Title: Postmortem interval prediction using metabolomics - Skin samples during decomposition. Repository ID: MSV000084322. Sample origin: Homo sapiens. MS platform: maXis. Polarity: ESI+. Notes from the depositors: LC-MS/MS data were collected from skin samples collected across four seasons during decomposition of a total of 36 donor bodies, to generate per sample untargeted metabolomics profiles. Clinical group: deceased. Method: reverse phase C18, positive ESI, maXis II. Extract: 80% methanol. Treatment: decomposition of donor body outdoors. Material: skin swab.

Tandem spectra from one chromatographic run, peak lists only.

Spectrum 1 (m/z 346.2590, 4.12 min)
97.0711 : 17
107.0823 : 27
113.0963 : 100
123.0863 : 23
139.1104 : 22
156.1203 : 68
156.1403 : 88
161.1033 : 22
174.1466 : 22
189.1181 : 21
196.1331 : 78
202.1445 : 41
203.1295 : 19
212.1088 : 20
214.1419 : 40
216.1521 : 28
226.1182 : 21
227.1314 : 20
230.0410 : 20
244.0735 : 24
244.1459 : 20
245.0673 : 19
277.0739 : 22
293.1955 : 36
299.1799 : 26
319.1076 : 22
327.2611 : 23
346.2545 : 61

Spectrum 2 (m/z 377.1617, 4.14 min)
93.0689 : 32
109.0948 : 32
149.0588 : 32
163.0798 : 29
173.0845 : 48
179.0008 : 55
187.1115 : 40
189.0673 : 38
197.0606 : 32
198.0200 : 30
199.1600 : 35
203.1140 : 31
215.0194 : 47
217.1488 : 37
246.1689 : 39
253.0593 : 35
258.0298 : 29
258.1031 : 55
281.1124 : 35
286.1876 : 34
295.0887 : 51
296.2644 : 30
311.1630 : 30
311.2016 : 35
313.0893 : 61
319.2141 : 37
342.2034 : 36
375.1853 : 100

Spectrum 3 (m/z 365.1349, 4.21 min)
102.8624 : 3
123.0810 : 2
129.1023 : 2
155.1158 : 4
159.1082 : 3
163.0863 : 3
180.0695 : 3
197.0137 : 2
197.0337 : 3
207.0328 : 3
237.1012 : 3
243.1098 : 4
247.1306 : 3
251.1093 : 4
263.0369 : 3
266.1384 : 4
303.1407 : 3
307.1267 : 3
311.0821 : 3
319.1891 : 3
324.0700 : 3
346.1678 : 3
346.2047 : 4
347.1226 : 4
361.0984 : 3
363.1668 : 4
363.2021 : 7
365.1351 : 100

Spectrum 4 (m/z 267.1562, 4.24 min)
92.0600 : 6
111.1130 : 8
138.1230 : 4
141.1141 : 7
176.1067 : 2
207.1432 : 6
221.1668 : 8
248.1588 : 2
249.1381 : 9
251.1655 : 4
251.1913 : 13
265.1064 : 6
267.1543 : 100

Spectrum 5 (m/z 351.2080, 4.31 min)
83.0475 : 3
149.0957 : 3
157.1042 : 3
163.1166 : 4
169.1057 : 4
175.1070 : 4
177.1324 : 3
182.1362 : 4
195.0811 : 3
196.1315 : 4
197.1087 : 3
211.0670 : 4
231.0883 : 3
231.1392 : 3
233.0635 : 3
265.1403 : 3
292.2406 : 3
297.2115 : 4
304.1990 : 5
317.1807 : 4
317.2176 : 3
327.1406 : 3
333.2227 : 3
335.1413 : 3
348.8639 : 3
349.1517 : 8
349.1988 : 17
351.2092 : 100

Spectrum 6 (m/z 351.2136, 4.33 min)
130.0887 : 3
149.0605 : 6
165.0871 : 3
182.1549 : 5
182.8151 : 3
189.1192 : 4
195.0349 : 3
195.1054 : 3
203.0680 : 3
209.1646 : 3
211.1796 : 3
217.1150 : 3
219.1402 : 4
222.0918 : 3
251.1172 : 4
255.1102 : 4
259.1623 : 4
259.2068 : 3
278.2179 : 4
289.2119 : 3
294.1401 : 3
295.2078 : 3
315.2497 : 3
332.1828 : 4
333.1869 : 3
333.2150 : 3
349.1927 : 19
351.2103 : 100

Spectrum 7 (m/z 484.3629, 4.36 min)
143.1049 : 7
154.0967 : 5
166.1281 : 7
172.1332 : 18
175.1327 : 12
227.1247 : 7
259.2005 : 5
261.0970 : 10
277.2045 : 8
280.2238 : 6
283.1859 : 6
295.1585 : 7
295.2206 : 18
296.2525 : 6
298.2375 : 16
299.2465 : 7
309.1020 : 5
369.2524 : 7
448.2493 : 7
465.2274 : 7
466.3125 : 6
466.3550 : 8
481.2711 : 6
481.3484 : 9
482.1759 : 6
482.2493 : 16
482.3427 : 31
484.3615 : 100

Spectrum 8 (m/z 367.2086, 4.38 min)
95.0803 : 5
96.0788 : 4
99.0746 : 4
155.0511 : 5
169.0841 : 3
181.0869 : 5
183.1093 : 4
196.1267 : 6
209.1230 : 5
228.1585 : 4
234.1478 : 4
235.1254 : 4
239.0876 : 5
243.1060 : 5
245.1060 : 4
251.1218 : 4
277.2008 : 5
281.1418 : 4
285.0892 : 4
323.1881 : 6
331.1486 : 4
331.2066 : 4
349.1784 : 5
350.2619 : 4
351.1913 : 4
365.1303 : 100
365.2394 : 12
367.2120 : 52

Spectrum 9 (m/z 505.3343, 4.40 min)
116.0801 : 3
136.0555 : 3
140.1001 : 4
142.1290 : 3
175.1137 : 3
179.0669 : 3
191.1006 : 3
199.1860 : 3
209.1174 : 3
265.1823 : 3
267.0889 : 3
267.1622 : 5
277.1381 : 4
279.1316 : 3
295.1543 : 4
331.1915 : 3
333.2094 : 3
393.3008 : 3
396.2592 : 3
428.2767 : 3
467.3058 : 3
467.3651 : 3
476.2645 : 4
477.3329 : 3
488.3032 : 4
503.2118 : 3
503.2898 : 9
505.3323 : 100

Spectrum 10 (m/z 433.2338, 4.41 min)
125.0961 : 15
181.1035 : 16
191.0616 : 14
193.1089 : 14
213.1539 : 14
217.1248 : 16
227.1279 : 69
233.0590 : 13
235.1428 : 17
237.1451 : 15
237.2228 : 14
239.1223 : 14
241.1421 : 16
245.1381 : 20
249.1069 : 19
252.1731 : 14
283.1488 : 15
295.1558 : 14
349.2042 : 14
351.0603 : 14
388.2178 : 16
414.2639 : 17
415.2133 : 25
416.2288 : 20
431.1729 : 19
431.2142 : 27
431.2375 : 31
433.2395 : 100

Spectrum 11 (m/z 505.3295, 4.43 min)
169.0597 : 10
172.1170 : 7
181.1231 : 14
185.1374 : 7
189.1037 : 7
190.1413 : 7
193.1314 : 10
233.0765 : 14
243.0359 : 7
261.1101 : 15
263.1419 : 7
267.1584 : 18
273.1682 : 7
277.1236 : 7
277.1828 : 7
309.1610 : 7
313.1690 : 9
343.1826 : 8
362.2077 : 7
381.1297 : 8
434.1761 : 8
470.8880 : 7
485.2516 : 10
485.3000 : 13
499.3023 : 7
503.2442 : 10
503.3060 : 9
505.3362 : 100

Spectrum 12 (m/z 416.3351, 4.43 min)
88.1152 : 8
130.1219 : 11
135.1187 : 9
149.0311 : 8
155.1047 : 10
163.0690 : 9
165.0224 : 11
176.1124 : 10
193.1235 : 12
212.1268 : 8
217.1409 : 13
228.1295 : 11
228.1883 : 12
229.1974 : 11
230.2146 : 14
258.2051 : 12
261.1186 : 12
286.1525 : 11
302.2307 : 24
309.0476 : 8
311.1978 : 10
333.2032 : 9
381.2200 : 10
400.2108 : 13
401.2544 : 15
414.3236 : 35
414.3587 : 11
416.3386 : 100

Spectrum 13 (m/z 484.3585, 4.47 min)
172.1329 : 37
187.1475 : 33
189.1114 : 42
200.1560 : 31
202.1297 : 28
212.1646 : 30
225.1067 : 28
233.0807 : 41
253.0753 : 41
261.0896 : 47
278.2254 : 29
294.1542 : 36
295.2102 : 76
306.1868 : 35
309.1300 : 59
310.2704 : 35
312.2469 : 37
318.2185 : 41
336.2493 : 48
338.2467 : 31
354.2612 : 49
356.2415 : 100
385.1979 : 29
441.1109 : 34
466.3483 : 35
467.2692 : 28
481.3451 : 50
482.3264 : 86

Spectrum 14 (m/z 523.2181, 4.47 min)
107.0490 : 5
117.0712 : 7
161.0993 : 5
163.0749 : 4
179.0489 : 4
201.1325 : 4
207.1359 : 5
209.0868 : 4
215.1278 : 4
221.1218 : 4
230.1646 : 4
235.1261 : 4
238.0502 : 5
333.1757 : 4
337.0848 : 4
383.1440 : 4
403.1646 : 13
437.2151 : 5
463.1927 : 20
505.2352 : 4
520.2147 : 7
520.2802 : 6
520.3694 : 4
521.2300 : 8
521.2770 : 15
521.3147 : 7
521.3600 : 12
523.2192 : 100

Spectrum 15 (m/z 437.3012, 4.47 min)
101.0580 : 2
109.0592 : 2
109.1040 : 1
123.0568 : 3
135.1165 : 1
141.0665 : 12
149.0930 : 2
153.1314 : 2
173.1194 : 4
189.1005 : 2
227.1411 : 2
235.0885 : 2
247.1576 : 1
251.1775 : 3
257.1759 : 2
266.1316 : 2
281.2547 : 2
327.0317 : 2
376.9876 : 2
419.2239 : 1
419.2726 : 5
419.2968 : 5
420.2978 : 3
422.2718 : 1
435.1620 : 3
435.1999 : 7
435.2504 : 6
437.2983 : 100

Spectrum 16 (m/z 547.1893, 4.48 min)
115.9591 : 6
133.0831 : 4
145.1036 : 4
163.1462 : 4
183.1108 : 4
191.1060 : 7
194.0797 : 4
203.0926 : 6
233.0126 : 4
233.0759 : 15
262.1148 : 6
294.1711 : 5
307.1390 : 4
307.1928 : 4
308.1472 : 4
335.1834 : 4
337.0438 : 10
337.1070 : 100
338.1102 : 12
339.1673 : 4
346.1511 : 4
351.2086 : 5
360.2129 : 5
372.2168 : 4
390.1845 : 4
526.3293 : 5
528.3090 : 5
545.2637 : 5

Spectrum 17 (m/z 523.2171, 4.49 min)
142.1269 : 3
165.0965 : 3
170.1461 : 4
173.1201 : 3
176.1532 : 5
193.1262 : 3
201.1252 : 7
217.1528 : 5
223.1086 : 5
267.1600 : 3
283.1252 : 4
286.1791 : 3
295.2293 : 3
337.0847 : 4
341.2278 : 4
343.1538 : 8
403.1735 : 8
404.1855 : 4
463.1900 : 18
464.1907 : 4
480.4410 : 3
504.2822 : 5
520.2909 : 5
520.3582 : 4
521.2129 : 3
521.2486 : 9
521.3101 : 16
523.2145 : 100

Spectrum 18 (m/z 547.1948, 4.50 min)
163.0735 : 5
177.0903 : 7
189.1424 : 7
211.1226 : 5
224.1302 : 8
228.1254 : 8
229.1031 : 6
233.0800 : 19
233.1798 : 6
245.1408 : 9
251.0730 : 5
261.0798 : 6
261.1146 : 7
307.1976 : 7
309.0941 : 5
309.1580 : 7
335.1879 : 6
337.1070 : 100
338.0742 : 12
338.1006 : 23
353.1778 : 6
379.0886 : 6
387.2049 : 6
416.2917 : 6
529.2962 : 7
531.3376 : 7
545.3351 : 12
547.1873 : 6

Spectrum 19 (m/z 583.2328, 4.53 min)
186.1140 : 7
201.1279 : 17
208.1391 : 7
212.0799 : 7
213.0997 : 6
251.2068 : 9
261.1099 : 8
261.1400 : 7
267.1052 : 9
267.1634 : 12
273.1366 : 7
283.1296 : 9
321.1697 : 7
322.1775 : 7
323.2152 : 7
337.1056 : 18
343.1566 : 9
379.2281 : 7
463.1824 : 32
464.2064 : 7
523.2039 : 15
524.2275 : 12
535.1974 : 7
575.2729 : 8
581.2750 : 14
581.3342 : 10
581.3731 : 17
583.2333 : 100

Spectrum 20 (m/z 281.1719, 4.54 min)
106.0553 : 9
109.0668 : 10
112.0807 : 11
135.1065 : 13
136.0769 : 11
141.1043 : 9
143.0883 : 9
161.0959 : 9
163.1384 : 14
165.0915 : 8
183.0501 : 10
185.1514 : 10
197.0566 : 7
205.1559 : 10
207.0692 : 8
208.1414 : 9
211.0761 : 7
235.1943 : 8
236.2125 : 9
243.0747 : 7
247.0838 : 7
248.2337 : 7
262.1695 : 9
264.2271 : 14
265.2365 : 17
279.1063 : 9
279.2281 : 8
281.1689 : 100

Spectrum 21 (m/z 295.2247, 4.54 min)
93.0729 : 24
95.0835 : 14
99.0489 : 15
107.0829 : 14
112.0845 : 14
117.0548 : 14
123.0826 : 14
127.1145 : 15
136.0826 : 15
140.0553 : 16
148.0904 : 15
151.1026 : 18
152.1094 : 12
163.0301 : 14
163.0767 : 75
163.1112 : 12
175.1460 : 20
185.0981 : 13
190.0648 : 14
231.0643 : 14
249.1629 : 15
275.1945 : 21
277.1356 : 13
277.1727 : 25
277.2144 : 100
279.2422 : 24
293.1637 : 15
295.2223 : 88

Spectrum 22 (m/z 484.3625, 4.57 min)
126.1311 : 10
172.1027 : 11
173.1352 : 9
179.1061 : 9
187.0983 : 11
199.1003 : 9
215.1245 : 9
227.1362 : 12
278.2160 : 9
293.2079 : 10
295.2350 : 20
312.2599 : 9
324.2769 : 10
326.2625 : 12
328.1860 : 17
330.1009 : 10
342.2305 : 12
391.0248 : 10
463.3290 : 12
466.3558 : 9
467.2202 : 9
468.2191 : 9
469.2398 : 10
470.2184 : 9
481.2716 : 14
482.2820 : 24
482.3199 : 9
484.3605 : 100

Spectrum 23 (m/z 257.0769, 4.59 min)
103.0801 : 20
105.0736 : 26
155.1014 : 20
163.0771 : 100
163.1191 : 32
164.0901 : 60
178.9913 : 26
195.1190 : 19
203.0316 : 26
203.1729 : 21
211.2048 : 22
213.1338 : 27
215.0492 : 41
238.1529 : 27
239.1163 : 20
245.0763 : 23
251.1112 : 27
254.1014 : 14

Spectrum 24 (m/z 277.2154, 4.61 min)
95.0927 : 15
99.0859 : 8
105.0640 : 8
111.1208 : 9
121.0939 : 14
134.1064 : 12
137.0968 : 9
138.0992 : 7
153.0979 : 9
165.1014 : 7
177.0957 : 5
177.1217 : 9
191.0761 : 6
199.1506 : 6
217.0209 : 4
223.1753 : 6
231.0109 : 8
237.0879 : 11
241.1881 : 19
242.1791 : 9
250.1754 : 6
250.2310 : 4
258.2016 : 9
261.1132 : 10
261.1985 : 4
267.0386 : 5
275.2576 : 5
277.2117 : 100

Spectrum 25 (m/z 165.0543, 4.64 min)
82.8973 : 3
121.0299 : 10
122.0384 : 6
163.0539 : 8
165.0509 : 100

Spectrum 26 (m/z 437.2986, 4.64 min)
111.0646 : 3
123.0549 : 6
135.0987 : 3
141.0664 : 13
141.1216 : 3
161.0012 : 3
167.0823 : 3
195.0037 : 3
205.1254 : 3
207.1116 : 3
217.1053 : 3
235.1168 : 3
245.0930 : 3
269.1470 : 3
279.2453 : 3
309.2095 : 3
313.0281 : 3
319.1802 : 3
324.2314 : 4
329.2268 : 3
376.1353 : 4
419.2880 : 7
420.3026 : 4
435.1611 : 5
435.1963 : 6
435.2614 : 46
435.3323 : 7
437.3014 : 100

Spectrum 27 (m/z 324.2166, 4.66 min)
95.0828 : 28
109.0825 : 17
115.0478 : 17
125.0890 : 17
135.1170 : 31
137.1049 : 19
147.1226 : 17
149.0643 : 31
161.0869 : 20
170.1133 : 17
177.0888 : 18
208.1159 : 18
209.1570 : 20
226.1494 : 28
231.0975 : 18
238.1147 : 29
267.1259 : 32
277.2221 : 22
277.2621 : 22
278.2334 : 18
279.1835 : 17
289.1198 : 19
289.1778 : 25
305.1337 : 17
305.2213 : 22
305.2568 : 100
306.2169 : 19
306.2447 : 35

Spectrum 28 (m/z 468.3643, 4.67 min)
109.0734 : 5
121.0653 : 5
149.0607 : 5
163.1072 : 9
169.0255 : 5
170.1473 : 5
172.1321 : 13
177.0838 : 5
177.1230 : 6
184.1131 : 5
233.0389 : 5
237.1604 : 5
245.0388 : 10
246.0785 : 5
247.0892 : 7
261.1050 : 29
263.1878 : 5
274.0735 : 5
278.2089 : 6
279.1148 : 5
282.2536 : 10
333.1601 : 5
340.2453 : 7
341.2274 : 5
435.2568 : 9
452.2990 : 9
466.3022 : 9
468.3676 : 100

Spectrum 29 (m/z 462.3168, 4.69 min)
149.0396 : 6
166.0876 : 6
168.0611 : 6
169.0772 : 12
170.0827 : 15
171.0784 : 6
187.1075 : 6
221.1334 : 6
229.0643 : 8
245.0687 : 9
261.1227 : 13
272.2004 : 6
279.1783 : 8
290.1568 : 14
290.2118 : 100
291.2204 : 27
292.2036 : 7
301.1610 : 8
313.0892 : 7
331.1290 : 6
357.1893 : 5
440.0304 : 6
442.3252 : 8
444.2596 : 5
446.3144 : 6
447.3575 : 5
460.2700 : 6
462.3152 : 40

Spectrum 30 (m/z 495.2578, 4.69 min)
91.0562 : 9
133.1059 : 11
158.1197 : 7
177.0524 : 10
192.1470 : 8
207.0653 : 8
216.1111 : 7
228.1530 : 9
238.1264 : 9
249.1114 : 32
250.0843 : 12
261.0631 : 8
267.0686 : 7
288.2047 : 9
291.0962 : 8
305.1404 : 26
306.1811 : 8
306.2125 : 9
323.1479 : 45
323.2305 : 8
333.2247 : 9
351.1505 : 9
370.2637 : 8
475.2511 : 8
477.1960 : 10
493.2413 : 100
493.2883 : 31
493.3722 : 9
